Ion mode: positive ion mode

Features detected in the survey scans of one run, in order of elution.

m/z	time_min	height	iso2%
100.013	12.76	1.4e1	-
144.987	12.77	1.6e1	-
429.328	12.78	3.5e1	-
260.909	12.78	7.1e0	-
110.522	12.78	5.9e0	-
243.891	12.79	2.2e1	-
108.965	12.79	7.1e0	-
113.117	12.79	4.1e0	-
517.392	12.79	8.1e0	-
468.413	12.81	1.5e1	-
140.960	12.81	1.1e1	-
101.074	12.83	1.6e1	-
114.020	12.83	8.1e0	-
114.970	12.83	5.1e0	-
165.997	12.84	1.8e1	-
142.996	12.84	1.7e1	-
130.974	12.84	9.1e0	-
124.964	12.84	6.1e0	-
102.094	12.84	1.1e1	-
158.001	12.84	7.1e0	-
482.416	12.84	6.1e0	-
145.964	12.85	2.0e1	-
155.980	12.85	9.1e0	-
159.980	12.85	8.1e0	-
158.966	12.86	1.7e1	-
125.963	12.86	1.1e1	-
146.987	12.86	6.1e0	-
241.891	12.87	2.5e1	-
215.130	12.87	4.1e0	-
100.017	12.89	1.6e1	-
335.286	12.89	5.1e0	-
350.350	12.89	4.1e0	-
385.309	12.90	2.4e1	-
223.994	12.90	2.0e1	-
154.979	12.90	1.9e1	-
111.463	12.90	5.1e0	-
112.122	12.90	4.1e0	-
112.523	12.91	2.3e1	-
337.286	12.91	1.4e1	-
117.963	12.91	1.0e1	-
224.997	12.91	8.1e0	-
341.272	12.91	7.9e0	-
102.511	12.91	5.1e0	-
297.917	12.91	4.1e0	-
244.892	12.92	9.1e0	-
112.972	12.92	6.8e0	-
113.970	12.93	3.3e1	-
394.367	12.93	9.1e0	-
509.301	12.94	7.1e0	-
109.027	12.94	7.1e0	-
243.894	12.95	2.8e1	-
337.279	12.95	1.8e1	-
272.897	12.95	6.0e0	-
125.971	12.95	1.1e1	-
165.993	12.96	2.0e1	-
110.525	12.96	7.1e0	-
141.000	12.98	3.2e1	-
223.997	12.98	2.0e1	-
385.313	12.98	1.6e1	-
144.990	12.99	1.2e1	-
102.095	13.00	8.1e0	-
614.492	13.00	8.1e0	-
174.962	13.00	4.1e0	-
110.022	13.01	3.3e1	-
102.129	13.01	6.7e0	-
149.961	13.01	6.1e0	-
101.075	13.03	2.3e1	-
201.020	13.04	9.1e0	-
215.894	13.04	5.1e0	-
113.020	13.05	2.7e1	-
223.992	13.05	2.0e1	-
100.020	13.05	1.7e1	-
151.988	13.05	5.1e0	-
241.896	13.06	3.6e1	-
341.901	13.07	8.1e0	-
531.404	13.07	8.1e0	-
243.896	13.09	2.9e1	-
165.991	13.09	2.2e1	-
142.997	13.09	1.6e1	-
313.921	13.09	9.5e0	-
149.027	13.09	8.1e0	-
111.741	13.09	4.1e0	-
102.509	13.10	6.1e0	-
102.096	13.12	1.1e1	-
101.011	13.12	8.9e0	-
101.016	13.12	7.3e0	-
130.968	13.12	5.1e0	-
141.003	13.13	3.1e1	-
223.994	13.13	1.9e1	-
182.972	13.15	4.1e1	-
182.195	13.15	6.1e0	-
341.281	13.16	8.1e0	-
100.963	13.17	6.8e0	-
108.024	13.17	5.1e0	-
137.970	13.17	1.3e1	-
144.991	13.17	1.0e1	-
256.925	13.18	1.1e1	-
185.996	13.19	9.6e0	-
146.986	13.19	6.1e0	-
102.512	13.20	6.1e0	-
167.999	13.21	1.1e1	-
155.973	13.21	5.1e0	-
101.962	13.21	4.1e0	-
186.960	13.22	9.0e0	-
158.008	13.22	6.1e0	-
337.276	13.23	7.1e0	-
145.964	13.25	1.9e1	-
125.971	13.25	1.4e1	-
111.523	13.27	4.5e1	-
165.993	13.27	2.7e1	-
140.998	13.28	3.0e1	-
178.993	13.28	6.1e0	-
188.979	13.28	5.1e0	-
102.130	13.28	7.1e0	-
160.994	13.28	7.1e0	-
114.017	13.28	6.7e0	-
243.894	13.29	3.6e1	-
137.972	13.29	1.5e1	-
156.992	13.29	9.9e0	-
224.993	13.29	7.1e0	-
215.908	13.29	6.1e0	-
312.273	13.30	2.9e1	-
487.390	13.30	9.1e0	-
182.972	13.31	4.1e1	-
117.967	13.31	1.1e1	-
290.620	13.31	8.1e0	-
124.963	13.31	4.3e0	-
313.915	13.32	1.5e1	-
108.969	13.32	4.1e0	-
201.012	13.33	1.3e1	-
256.925	13.34	8.1e0	-
313.249	13.34	6.1e0	-
143.964	13.34	4.0e1	-
101.513	13.34	1.4e1	-
465.273	13.35	3.2e1	-
488.400	13.36	6.1e0	-
103.958	13.36	6.1e0	-
128.039	13.36	6.0e0	-
254.922	13.36	4.1e0	-
526.446	13.37	1.2e1	-
102.093	13.37	9.7e0	-
140.956	13.37	7.4e0	-
284.928	13.38	1.7e1	-
184.005	13.38	4.1e0	-
108.025	13.39	6.1e0	-
448.252	13.39	5.1e0	-
109.525	13.39	5.1e0	-
100.017	13.40	2.4e1	-
188.009	13.40	4.1e0	-
141.002	13.41	4.2e1	-
124.966	13.42	8.1e0	-
158.004	13.43	5.1e0	-
506.258	13.43	4.1e0	-
114.020	13.44	1.0e1	-
102.512	13.44	8.6e0	-
302.987	13.45	1.3e1	-
213.895	13.45	6.1e0	-
715.207	13.45	4.1e0	-
109.520	13.45	4.1e0	-
101.966	13.45	7.1e0	-
109.972	13.45	4.1e0	-
128.954	13.47	8.1e0	-
102.098	13.47	8.1e0	-
270.102	13.48	1.0e1	-
115.970	13.49	3.3e1	-
100.966	13.49	9.0e0	-
125.972	13.50	1.3e1	-
137.972	13.50	2.0e1	-
112.730	13.50	5.1e0	-
145.960	13.51	2.6e1	-
138.984	13.51	1.7e1	-
144.999	13.51	1.2e1	-
111.118	13.51	5.1e0	-
186.981	13.52	3.1e1	-
110.024	13.52	3.0e1	-
244.893	13.52	1.0e1	-
223.998	13.53	3.0e1	-
102.508	13.53	6.1e0	-
539.210	13.54	1.9e1	-
270.103	13.56	1.1e1	-
399.331	13.56	7.1e0	-
165.994	13.56	2.4e1	-
186.992	13.57	2.4e1	-
102.094	13.57	1.0e1	-
240.902	13.57	5.1e0	-
306.892	13.58	4.1e0	-
142.993	13.59	2.3e1	-
144.988	13.59	1.0e1	-
308.904	13.59	4.1e0	-
465.277	13.61	2.3e1	-
178.998	13.61	1.2e1	-
101.011	13.61	1.1e1	-
113.019	13.61	3.1e1	-
448.278	13.61	1.1e1	-
715.192	13.61	5.1e0	-
291.898	13.62	5.1e0	-
113.971	13.63	2.4e1	-
256.922	13.63	1.2e1	-
114.018	13.64	1.3e1	-
117.964	13.65	1.3e1	-
